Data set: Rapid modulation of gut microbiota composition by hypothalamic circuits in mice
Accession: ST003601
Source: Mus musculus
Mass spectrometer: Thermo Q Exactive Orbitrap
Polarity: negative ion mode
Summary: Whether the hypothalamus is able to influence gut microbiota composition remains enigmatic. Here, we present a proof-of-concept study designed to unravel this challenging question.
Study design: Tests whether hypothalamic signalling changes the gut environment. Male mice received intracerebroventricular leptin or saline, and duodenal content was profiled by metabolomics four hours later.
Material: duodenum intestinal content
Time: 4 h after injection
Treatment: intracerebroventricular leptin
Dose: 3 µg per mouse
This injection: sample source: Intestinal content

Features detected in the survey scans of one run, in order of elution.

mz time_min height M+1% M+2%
144.068 3.51 2.5e5 - -
251.052 3.51 2.3e5 - -
214.019 3.51 1.8e5 - -
695.468 3.51 1.5e5 38 -
196.008 3.51 1.4e5 - -
210.008 3.51 1.3e5 - -
170.047 3.51 1.3e5 - -
183.001 3.51 9.2e4 - -
276.988 3.51 9.1e4 - -
648.343 3.51 8.5e4 - -
190.019 3.51 7.9e4 - -
172.027 3.51 5.7e4 - -
550.283 3.51 5.5e4 - -
137.037 3.51 4.4e4 - -
105.020 3.51 4.4e4 - -
391.271 3.51 4.3e4 - -
153.032 3.51 4.1e4 - -
128.019 3.51 3.0e4 - -
91.020 3.51 2.9e4 - -
131.036 3.56 3.8e5 - -
116.037 3.56 2.8e5 - -
645.344 3.56 2.5e5 - -
113.026 3.56 2.3e5 - -
229.006 3.56 2.1e5 - -
182.023 3.56 2.1e5 - -
406.154 3.56 1.8e5 29 -
237.062 3.56 1.8e5 - -
379.213 3.56 1.8e5 - -
90.981 3.56 1.7e5 - -
263.038 3.56 1.6e5 - -
723.499 3.56 1.5e5 57 -
183.005 3.56 1.1e5 - -
336.112 3.56 1.0e5 - -
697.482 3.56 8.1e4 35 -
112.053 3.56 7.9e4 - -
101.025 3.56 6.8e4 - -
203.003 3.56 6.2e4 - -
158.992 3.56 5.2e4 - -
143.000 3.56 5.0e4 - -
85.030 3.56 4.1e4 - -
153.020 3.56 4.0e4 - -
497.996 3.56 3.7e4 - -
228.902 3.56 3.6e4 - -
140.987 3.56 3.4e4 - -
164.987 3.62 3.0e5 - -
850.370 3.62 1.9e5 - -
218.997 3.62 1.0e5 - -
247.063 3.62 9.4e4 - -
162.840 3.62 7.6e4 - -
690.319 3.62 7.2e4 39 -
279.102 3.62 7.2e4 - -
183.034 3.62 6.8e4 - -
453.286 3.62 5.4e4 - -
243.009 3.62 4.9e4 - -
79.956 3.62 4.2e4 - -
136.053 3.62 3.6e4 - -
375.275 3.62 3.4e4 - -
146.037 3.62 3.4e4 - -
92.011 3.62 3.3e4 - -
88.004 3.62 3.0e4 - -
508.273 3.62 3.0e4 - -
380.176 3.62 3.0e4 - -
498.320 3.67 5.1e5 - -
302.136 3.67 1.1e5 - -
198.042 3.67 7.4e4 - -
187.073 3.67 4.0e4 - -
134.866 3.73 5.3e5 - -
88.041 3.73 3.2e5 - -
232.065 3.73 2.3e5 - -
246.098 3.73 1.5e5 - -
248.078 3.73 1.3e5 - -
150.036 3.73 1.0e5 - -
148.025 3.73 4.9e4 - -
212.042 3.78 5.5e5 - -
182.982 3.78 3.4e5 - -
136.864 3.78 2.8e5 - -
671.466 3.78 1.6e5 - -
335.135 3.78 1.3e5 - -
217.083 3.78 1.3e5 - -
280.078 3.78 1.1e5 - -
444.209 3.78 1.0e5 - -
803.397 3.78 8.3e4 - -
492.226 3.78 7.1e4 - -
268.031 3.78 6.4e4 - -
91.030 3.78 5.3e4 - -
152.997 3.78 4.5e4 - -
107.995 3.78 4.5e4 - -
203.998 3.78 4.1e4 - -
109.042 3.78 4.1e4 - -
330.024 3.78 4.0e4 - -
177.042 3.78 2.3e4 - -
378.159 3.84 6.9e5 21 -
254.015 3.84 4.6e5 - -
142.052 3.84 3.0e5 - -
304.097 3.84 2.7e5 - -
403.161 3.84 1.9e5 - -
367.093 3.84 1.8e5 - -
193.036 3.84 1.6e5 - -
245.984 3.84 1.6e5 - -
699.499 3.84 1.4e5 53 -
210.026 3.84 1.0e5 - -
231.045 3.84 9.6e4 - -
294.047 3.84 8.2e4 - -
61.986 3.84 7.1e4 - -
63.993 3.84 6.2e4 - -
138.032 3.84 6.1e4 - -
145.016 3.84 5.0e4 - -
90.993 3.84 4.8e4 - -
138.861 3.84 4.1e4 - -
187.861 3.84 3.7e4 - -
530.288 3.84 3.7e4 - -
115.041 3.84 3.6e4 - -
181.996 3.84 3.1e4 - -
187.099 3.84 2.7e4 - -
62.985 3.89 3.7e4 - -
137.025 3.89 2.8e4 - -
333.029 3.94 1.6e5 - -
176.003 3.94 1.4e5 - -
393.065 3.94 7.3e4 - -
672.469 3.94 6.4e4 - -
509.239 3.94 4.4e4 - -
136.016 3.94 3.2e4 - -
178.027 3.94 2.8e4 - -
182.981 4.00 3.3e5 - -
144.924 4.00 2.9e5 - -
529.283 4.00 1.4e5 - -
100.934 4.00 1.3e5 - -
349.150 4.00 8.4e4 - -
115.922 4.00 4.7e4 - -
375.275 4.00 2.9e4 - -
543.278 4.05 1.0e5 - -
498.339 4.11 2.2e5 - -
498.349 4.11 1.3e5 - -
183.005 4.11 8.3e4 - -
498.585 4.11 7.0e4 - -
277.507 4.11 5.9e4 - -
389.145 4.11 5.7e4 - -
244.986 4.11 5.0e4 - -
81.339 4.11 2.3e4 - -
124.576 4.16 3.2e5 - -
258.991 4.16 2.1e5 - -
176.057 4.16 1.4e5 - -
306.102 4.16 1.4e5 - -
397.097 4.16 1.4e5 33 -
313.086 4.16 1.0e5 - -
124.826 4.16 9.0e4 - -
507.222 4.16 6.8e4 - -
70.948 4.16 2.7e4 - -
498.259 4.21 3.7e5 - -
498.241 4.21 1.5e5 - -
499.254 4.21 1.5e5 - -
209.067 4.21 1.3e5 - -
373.173 4.21 1.0e5 - -
194.997 4.21 9.4e4 - -
872.473 4.21 9.3e4 - -
452.302 4.21 5.1e4 - -
229.087 4.21 4.1e4 - -
399.276 4.21 3.4e4 - -
162.032 4.21 3.2e4 - -
259.093 4.27 2.7e5 - -
758.393 4.27 1.3e5 - -
173.057 4.27 9.4e4 - -
179.036 4.27 4.6e4 - -
482.257 4.27 3.6e4 - -
171.079 4.27 3.0e4 - -
217.083 4.32 4.2e5 - -
484.273 4.32 2.6e5 27 -
716.382 4.32 2.2e5 39 -
329.031 4.32 1.4e5 - -
280.078 4.32 9.6e4 - -
253.059 4.32 8.0e4 - -
208.029 4.32 6.2e4 - -
769.504 4.32 6.1e4 - -
512.300 4.38 3.6e5 - -
394.154 4.38 2.6e5 22 -
91.990 4.38 1.5e5 - -
183.005 4.38 9.8e4 - -
765.389 4.38 6.0e4 - -
246.008 4.38 5.3e4 - -
80.966 4.38 4.2e4 - -
61.989 4.38 3.4e4 - -
210.992 4.38 3.3e4 - -
68.996 4.43 7.2e5 - -
182.983 4.43 3.2e5 - -
226.003 4.43 1.8e5 - -
128.070 4.48 2.0e5 - -
334.096 4.48 1.3e5 - -
128.321 4.48 5.1e4 - -
511.964 4.48 3.6e4 - -
527.267 4.54 8.5e4 - -
91.015 4.54 4.7e4 - -
136.029 4.59 3.8e5 - -
528.262 4.59 3.0e5 32 -
510.253 4.59 2.7e5 32 -
251.059 4.59 8.0e4 - -
545.278 4.59 6.1e4 - -
220.963 4.59 5.0e4 - -
135.074 4.59 4.4e4 - -
405.171 4.59 2.7e4 - -
526.283 4.59 2.7e4 - -
